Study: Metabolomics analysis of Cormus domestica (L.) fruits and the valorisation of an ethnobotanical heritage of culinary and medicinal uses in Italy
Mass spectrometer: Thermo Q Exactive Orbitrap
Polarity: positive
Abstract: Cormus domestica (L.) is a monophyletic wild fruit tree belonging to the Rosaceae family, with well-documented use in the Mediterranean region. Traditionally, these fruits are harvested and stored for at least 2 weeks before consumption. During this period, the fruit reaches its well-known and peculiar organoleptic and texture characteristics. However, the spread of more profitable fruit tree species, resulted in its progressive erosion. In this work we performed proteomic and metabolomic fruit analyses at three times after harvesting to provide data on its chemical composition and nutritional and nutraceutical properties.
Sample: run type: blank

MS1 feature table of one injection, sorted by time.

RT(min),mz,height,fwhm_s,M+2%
14.06,148.943,5.6e5,6,-
14.06,141.921,3.5e5,2,-
14.06,227.938,3.1e5,62,-
14.09,139.953,2.3e6,1,-
14.09,157.963,2.3e6,2,-
14.09,148.953,2.2e6,2,-
14.09,159.962,1.1e6,5,-
14.09,180.979,5.0e5,3,-
14.09,168.962,4.1e5,5,-
14.09,145.985,3.0e5,4,-
14.12,120.981,2.1e6,1,-
14.12,146.994,2.9e5,56,-
14.15,120.981,2.2e6,2,-
14.15,144.001,4.5e5,53,-
14.19,130.982,1.1e6,48,-
14.19,173.153,3.2e5,47,-
14.21,299.294,2.1e6,58,-
14.21,206.045,1.2e6,35,-
14.21,243.232,9.7e5,40,-
14.21,229.216,4.5e5,43,-
14.22,120.981,2.1e6,3,-
14.23,158.963,1.4e6,2,-
14.24,157.963,2.3e6,1,-
14.24,148.953,2.2e6,1,-
14.24,139.953,2.2e6,1,-
14.24,158.963,2.1e6,1,-
14.24,164.948,1.2e6,40,-
14.24,159.962,1.0e6,1,-
14.24,166.964,1.0e6,1,-
14.24,150.951,9.2e5,1,-
14.24,141.951,9.0e5,1,-
14.24,171.979,8.2e5,1,-
14.24,172.942,3.1e5,27,-
14.24,176.972,3.0e5,19,-
14.24,120.981,2.1e6,2,-
14.24,148.976,1.3e6,57,-
14.24,146.937,6.3e5,54,-
14.24,98.950,3.0e5,4,-
14.26,158.963,2.5e6,2,-
14.26,103.955,2.3e6,1,-
